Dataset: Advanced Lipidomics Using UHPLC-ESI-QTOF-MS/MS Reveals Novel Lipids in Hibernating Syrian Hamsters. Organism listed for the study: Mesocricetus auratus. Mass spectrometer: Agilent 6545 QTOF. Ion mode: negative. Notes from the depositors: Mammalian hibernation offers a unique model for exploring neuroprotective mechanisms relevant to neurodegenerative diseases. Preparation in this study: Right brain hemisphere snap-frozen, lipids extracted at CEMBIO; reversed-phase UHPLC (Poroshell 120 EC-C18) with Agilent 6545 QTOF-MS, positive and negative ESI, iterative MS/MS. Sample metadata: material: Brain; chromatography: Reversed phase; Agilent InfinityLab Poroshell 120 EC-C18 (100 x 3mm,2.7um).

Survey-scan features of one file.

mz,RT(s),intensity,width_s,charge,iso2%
257.212,82,8.6e2,5,-,-
300.255,82,7.9e2,3,-,-
343.247,82,7.6e2,4,-,-
611.319,83,7.5e2,4,-,-
284.230,84,7.9e2,9,-,-
309.173,84,1.5e3,3,-,-
223.206,85,8.0e2,3,-,-
371.243,85,6.6e2,5,-,-
110.007,85,6.0e2,2,-,-
317.211,86,3.0e3,3,1,-
685.321,86,1.2e3,4,1,-
523.267,86,6.1e2,3,-,-
433.296,86,9.3e2,3,-,-
315.253,86,6.6e2,5,-,-
415.271,87,3.1e3,4,1,-
323.259,87,1.8e3,6,-,-
666.059,87,1.0e3,3,-,-
311.168,87,2.7e3,8,-,-
311.259,87,1.1e3,7,-,-
355.285,87,6.0e2,4,-,-
522.319,87,1.3e3,4,1,-
538.314,87,9.7e2,10,-,-
282.957,87,9.1e2,37,-,-
312.172,88,6.3e2,8,-,-
431.301,88,1.7e3,5,1,-
494.289,88,1.1e3,3,1,-
309.243,89,8.6e2,8,-,-
594.306,89,7.5e2,3,-,-
271.227,89,2.5e3,3,-,-
353.200,89,9.6e2,4,-,-
637.335,89,5.9e2,4,-,-
597.303,90,6.5e2,4,-,-
269.248,90,5.9e2,4,-,-
400.306,91,1.4e3,3,-,-
520.304,91,7.8e2,5,-,-
509.347,91,8.0e2,5,-,-
401.304,91,6.2e2,4,-,-
666.059,92,1.6e3,4,1,-
711.336,92,8.2e2,4,1,-
397.225,92,6.2e2,3,-,-
415.284,93,9.6e2,2,-,-
608.321,93,6.2e2,5,-,-
293.211,93,3.7e3,6,-,-
410.255,93,6.8e2,5,-,-
367.249,94,1.2e3,12,-,-
294.215,94,7.1e2,5,-,-
282.252,94,6.0e2,11,-,-
523.267,95,2.1e3,3,1,-
321.243,96,3.5e3,4,1,-
384.275,96,9.8e2,5,-,-
226.163,96,6.0e2,6,-,-
99.023,96,6.0e2,15,-,-
648.350,97,6.3e2,4,-,-
135.030,97,7.0e2,8,-,-
594.341,98,9.7e2,3,1,-
225.161,98,3.1e3,137,-,-
225.185,98,2.2e3,6,1,-
271.227,98,1.6e3,4,1,-
704.341,98,7.6e2,4,-,-
509.347,98,6.8e2,8,-,-
124.966,99,1.1e3,13,-,-
362.290,99,1.0e3,3,-,-
369.264,99,6.3e2,10,-,-
668.377,99,7.1e2,4,-,-
608.356,99,6.1e2,3,-,-
315.253,100,7.9e2,6,-,-
447.308,100,2.9e3,5,1,-
461.290,100,6.8e2,8,-,-
606.305,100,6.2e2,4,-,-
682.392,100,9.4e2,4,1,-
281.212,101,1.2e3,4,1,-
433.316,101,2.4e3,8,-,-
678.326,101,1.7e3,4,1,18
549.283,101,9.4e2,3,-,-
325.184,102,2.4e3,12,-,-
329.231,102,7.6e2,6,-,-
551.298,103,2.1e3,3,1,-
441.202,103,1.1e3,3,-,-
326.187,103,6.5e2,14,-,-
434.320,103,5.8e2,8,-,-
338.268,103,7.2e2,2,-,-
366.265,104,2.7e3,4,1,-
432.305,104,1.2e3,3,-,-
293.178,104,1.2e3,4,-,-
101.967,104,1.2e3,49,-,-
221.154,104,1.2e3,4,-,-
449.312,105,1.0e3,4,-,-
563.298,105,3.4e3,4,1,-
410.290,105,9.6e2,6,-,-
389.291,105,6.1e2,8,-,-
626.331,105,9.9e2,3,1,-
429.299,106,1.3e3,4,-,-
324.262,106,2.1e3,4,-,-
421.236,106,8.3e2,5,-,-
565.314,106,7.5e2,5,-,-
640.346,107,6.2e2,5,-,-
496.329,107,6.0e2,4,-,-
325.238,107,3.6e3,4,-,-
265.147,107,6.1e2,7,-,-
453.322,107,8.7e2,4,-,-
497.325,107,2.3e3,3,1,-
432.319,108,3.5e3,3,-,-
431.281,108,2.9e3,3,1,-
326.241,108,6.9e2,4,-,-
676.345,108,7.1e2,4,-,-
594.341,109,3.2e3,4,1,-
787.387,109,7.8e2,4,-,-
381.264,109,1.1e3,13,-,-
769.377,109,6.7e2,4,-,-
459.311,110,1.8e3,4,1,-
577.314,110,8.7e2,4,-,-
531.329,110,9.7e2,4,1,-
690.360,111,1.0e3,4,-,-
613.333,111,6.0e2,3,-,-
477.319,111,8.2e2,5,-,-
239.067,111,6.6e2,17,-,-
619.326,112,6.4e2,3,-,-
317.230,112,9.0e2,4,-,-
451.266,112,6.5e2,2,-,-
680.341,112,1.4e3,6,1,-
579.330,113,1.1e3,3,-,-
450.262,113,9.5e2,5,-,-
326.270,113,1.1e3,4,-,-
698.352,113,1.5e3,5,1,-
447.310,113,1.5e3,5,-,-
465.307,113,5.9e2,2,-,-
392.281,114,3.5e3,4,1,-
432.305,114,8.2e2,4,-,-
650.403,114,1.1e3,4,1,-
417.287,114,2.2e3,4,1,-
339.253,115,1.9e3,7,1,-
362.237,115,1.7e3,4,1,-
65.001,116,5.8e2,4,-,-
341.269,117,9.1e2,4,-,-
417.321,117,8.6e2,14,-,-
720.373,117,6.4e2,8,-,-
566.309,118,3.8e3,3,-,-
588.292,118,8.3e2,4,1,-
574.276,118,1.2e3,4,-,-
285.243,118,8.6e2,3,-,-
567.312,119,1.1e3,4,-,-
388.267,119,6.4e2,4,-,-
342.264,119,3.7e3,4,1,-
373.271,120,1.4e3,4,1,-
593.345,120,1.2e3,4,-,-
636.387,120,1.1e3,4,-,-
445.295,120,8.5e2,5,-,-
431.303,120,2.9e3,4,1,-
453.320,120,6.5e2,4,-,-
319.230,120,6.0e2,13,-,-
407.316,120,1.2e3,4,-,-
433.317,121,1.2e3,4,1,-
351.290,121,7.2e2,4,-,-
415.306,121,6.0e2,6,-,-
448.314,121,5.9e2,6,-,-
239.201,121,2.2e3,5,-,-
571.288,121,1.3e3,4,1,-
634.371,121,8.8e2,4,-,-
664.418,122,1.3e3,4,-,-
447.311,122,1.8e3,5,-,-
167.975,122,1.2e3,7,-,-
639.351,122,6.8e2,4,-,-
411.275,122,6.8e2,6,-,-
665.421,122,7.2e2,4,-,-
524.278,123,1.1e3,3,-,-
367.248,123,6.2e2,11,-,-
522.283,123,8.0e2,5,-,-
345.241,124,7.1e2,5,-,-
496.268,124,7.0e2,5,-,-
251.238,124,7.1e2,5,-,-
168.972,125,3.4e3,92,-,-
343.247,125,2.0e3,8,-,-
369.264,125,1.3e3,11,-,-
735.333,125,6.5e2,4,-,-
732.406,125,5.8e2,4,-,-
394.295,125,8.4e2,3,-,-
342.249,125,6.0e2,2,-,-
352.285,125,2.6e3,6,-,-
650.403,126,2.4e3,4,1,-
593.313,126,1.0e3,2,-,-
388.252,126,1.2e3,5,-,-
382.296,126,7.4e2,5,-,-
531.330,126,7.0e2,5,-,-
312.254,126,6.1e2,4,-,-
500.277,126,1.2e3,3,1,-
353.289,126,8.1e2,4,-,-
325.238,126,7.0e2,7,-,-
380.280,127,8.8e2,3,-,-
459.331,127,6.0e2,12,-,-
367.285,127,9.1e2,6,-,-
99.023,127,6.4e2,4,-,-
592.325,127,1.6e3,4,-,-
431.309,127,1.4e3,5,1,-
578.309,127,1.4e3,5,1,-
429.299,127,1.3e3,5,1,-
664.346,127,6.5e2,7,-,-
405.286,128,7.6e2,6,-,-
594.339,128,8.9e2,4,-,-
608.320,129,6.8e2,3,-,-
446.963,129,6.0e2,3,-,-
463.305,129,6.0e2,6,-,-
509.288,129,8.9e2,3,-,-
309.204,129,5.8e2,3,-,-
368.281,130,1.4e3,5,-,-
638.330,130,1.6e3,5,1,-
299.258,130,1.5e3,4,1,-
293.211,130,1.5e3,5,-,-
647.301,130,7.9e2,5,-,-
340.285,131,3.7e3,3,1,-
668.279,131,1.3e3,5,1,-
597.303,131,8.8e2,3,-,-
151.026,131,7.2e2,4,-,-
646.297,131,2.5e3,5,-,-
622.336,131,1.7e3,4,-,-
123.968,131,1.4e3,8,-,-
514.324,131,6.1e2,32,-,-
750.282,131,5.8e2,4,-,-
664.419,132,3.1e3,3,1,9
102.965,132,8.7e2,16,-,-
283.228,132,6.6e2,6,-,-
447.311,133,1.4e3,4,1,-
145.050,133,6.0e2,2,-,-
399.283,133,2.4e3,7,1,-
494.288,133,6.6e2,4,1,-
337.237,134,9.2e2,6,-,-
326.276,134,5.8e2,8,-,-
536.298,134,1.7e3,4,1,-
424.255,134,1.1e3,4,-,-
101.934,134,6.2e2,2,-,-
522.284,134,1.7e3,5,-,-
636.351,135,1.4e3,4,-,-
550.315,135,1.1e3,3,1,-
423.251,135,3.6e3,3,-,-
339.252,135,1.2e3,7,-,-
253.082,135,6.2e2,2,-,-
352.249,136,5.9e2,5,-,-
410.291,136,5.9e2,7,-,-
223.027,137,7.4e2,3,-,-
338.269,137,1.3e3,4,-,-
463.305,137,8.3e2,4,-,-
431.304,138,1.2e3,7,-,-
461.290,138,6.8e2,7,-,-
667.365,138,7.3e2,5,-,-
369.264,138,6.8e2,5,-,-
539.300,138,9.7e2,3,-,-
239.065,138,5.8e2,5,-,-
553.314,139,1.1e3,4,-,-
551.298,139,2.0e3,4,1,-
666.362,139,1.2e3,5,-,-
509.288,139,1.4e3,5,1,-
435.251,140,8.0e2,2,-,-
353.305,140,1.2e3,6,-,-
135.030,140,8.7e2,3,-,-
608.321,140,7.1e2,4,1,-
217.003,140,1.3e3,90,-,-
354.265,140,1.1e3,4,-,-
660.351,141,9.2e2,4,-,-
716.493,141,7.1e2,4,-,-
325.274,141,2.9e3,4,1,-
506.288,141,1.6e3,4,-,-
369.300,141,7.0e2,7,-,-
343.248,141,3.0e3,5,1,-
534.319,142,1.3e3,4,1,-
412.307,142,1.2e3,5,-,-
311.259,142,1.1e3,6,-,-
678.435,142,7.6e2,5,1,-
412.342,142,7.5e2,3,-,-
483.296,142,6.1e2,4,-,-
149.979,142,7.4e2,8,-,-
381.265,142,6.6e2,4,-,-
622.336,142,6.2e2,4,-,-
366.301,143,3.2e3,6,-,-
335.220,143,1.0e3,4,-,-
151.025,143,9.7e2,5,-,-
520.304,143,2.7e3,4,-,-
505.254,143,1.0e3,3,-,-
674.367,143,8.6e2,4,-,-
587.258,143,6.4e2,3,-,-
521.300,143,1.1e3,5,-,-
299.258,143,1.2e3,5,-,-
366.264,144,1.1e3,5,-,-
576.329,144,1.0e3,5,-,-
367.303,144,1.0e3,6,-,-
503.322,144,6.5e2,5,-,-
636.350,144,1.1e3,4,1,-
425.257,144,9.8e2,4,-,-
352.287,144,8.2e2,3,-,-
562.315,144,6.7e2,5,-,-
517.338,144,1.4e3,4,-,-
437.267,145,1.4e3,4,-,-
351.290,145,1.1e3,5,-,-
497.312,146,6.1e2,5,-,-
358.251,146,5.9e2,7,-,-
473.318,146,7.6e2,6,-,-
353.268,146,6.7e2,4,-,-
515.326,146,6.5e2,9,-,-
634.336,146,1.5e3,4,1,-
409.301,146,6.7e2,8,-,-
518.340,146,5.9e2,2,-,-
443.301,146,1.2e3,3,1,-
523.326,146,7.5e2,4,-,-
736.367,147,6.6e2,5,-,-
578.344,147,6.7e2,5,-,-
412.297,148,7.7e2,3,-,-
411.290,148,1.6e3,3,-,-
315.209,148,5.8e2,4,-,-
172.998,149,6.1e2,49,-,-
648.351,150,8.8e2,5,1,-
380.280,150,2.2e3,5,-,-
323.259,150,1.1e3,4,-,-
491.337,150,6.6e2,5,-,-
579.330,150,2.6e3,4,1,14
534.281,150,1.1e3,4,-,-
534.319,150,6.2e2,3,-,-
356.280,150,2.2e3,3,1,-
369.264,150,8.7e2,6,-,-
692.449,150,8.1e2,4,-,-
547.304,150,5.9e2,6,-,-
433.297,151,1.0e3,3,1,-
362.262,151,1.1e3,3,-,-
473.283,151,2.1e3,3,1,-
419.316,151,9.3e2,5,-,-
381.283,151,7.1e2,6,-,-
421.295,151,6.2e2,12,-,-
670.390,152,7.8e2,6,-,-
638.366,152,8.9e2,3,-,-
531.270,152,7.1e2,4,-,-
429.286,152,2.8e3,3,-,-
769.377,153,1.1e3,5,1,-
373.270,153,8.3e2,5,-,-
475.288,153,7.1e2,3,-,-
655.365,153,9.3e2,4,1,-
430.289,153,7.3e2,4,-,-
676.344,153,6.3e2,5,-,-
654.362,154,2.2e3,4,-,-
652.382,154,7.8e2,7,1,-
412.342,154,1.3e3,4,-,-
543.353,154,1.2e3,3,1,-
395.281,154,6.0e2,2,-,-
239.067,154,5.9e2,24,-,-
496.342,154,5.8e2,5,-,-
463.283,154,3.2e3,3,1,-
668.377,154,1.6e3,5,1,-
499.328,154,8.7e2,4,-,-
690.359,154,7.2e2,4,-,-
593.345,155,1.1e3,4,1,-
428.338,155,9.7e2,12,-,-
662.362,155,7.2e2,5,-,-
681.343,155,6.4e2,3,-,-
719.356,155,6.3e2,4,-,-
652.345,155,6.0e2,9,-,-
800.354,155,7.1e2,5,-,-
383.290,155,6.9e2,7,-,-
650.366,156,9.9e2,4,-,-
425.326,156,7.6e2,5,-,-
718.352,156,1.7e3,4,-,-
319.229,156,1.6e3,5,1,-
491.239,156,9.5e2,4,-,-
409.295,156,6.3e2,6,-,-
327.252,156,6.0e2,4,-,-
592.324,156,6.0e2,4,-,-
610.335,156,5.8e2,5,-,-
339.253,156,3.2e3,4,1,-
568.325,156,1.5e3,4,1,-
680.341,156,1.3e3,5,-,-
518.289,156,1.3e3,3,1,-
573.319,156,6.6e2,4,-,-
536.300,156,6.4e2,4,-,-
666.362,156,5.8e2,6,-,-
622.372,157,2.3e3,4,1,-
624.351,157,6.6e2,5,-,-
604.361,157,6.0e2,7,-,-
730.511,158,9.6e2,4,-,-
371.279,158,6.3e2,4,-,-
587.340,158,6.2e2,5,-,-
429.299,158,1.3e3,4,1,-
682.362,158,7.7e2,7,1,-
557.304,158,7.0e2,2,-,-
489.305,158,1.4e3,4,-,-
433.331,158,6.0e2,7,-,-
582.341,159,8.2e2,3,-,-
226.164,159,8.1e2,11,-,-
704.375,159,6.3e2,4,-,-
506.296,159,6.5e2,4,-,-
395.239,159,6.3e2,4,-,-
550.316,159,6.0e2,8,-,-
389.291,159,6.0e2,23,-,-
323.259,159,1.4e3,4,-,-
490.302,159,6.3e2,3,-,-
228.205,159,1.4e3,4,-,-
327.290,159,6.3e2,4,-,-
722.389,159,5.9e2,7,-,-
413.297,160,9.0e2,7,-,-
499.342,160,1.8e3,5,-,-
718.390,160,8.6e2,5,1,-
347.242,160,6.4e2,4,-,-
369.244,160,6.2e2,3,-,-
468.304,160,5.8e2,14,-,-
321.244,160,2.0e3,4,-,-
512.355,160,7.7e2,11,-,-
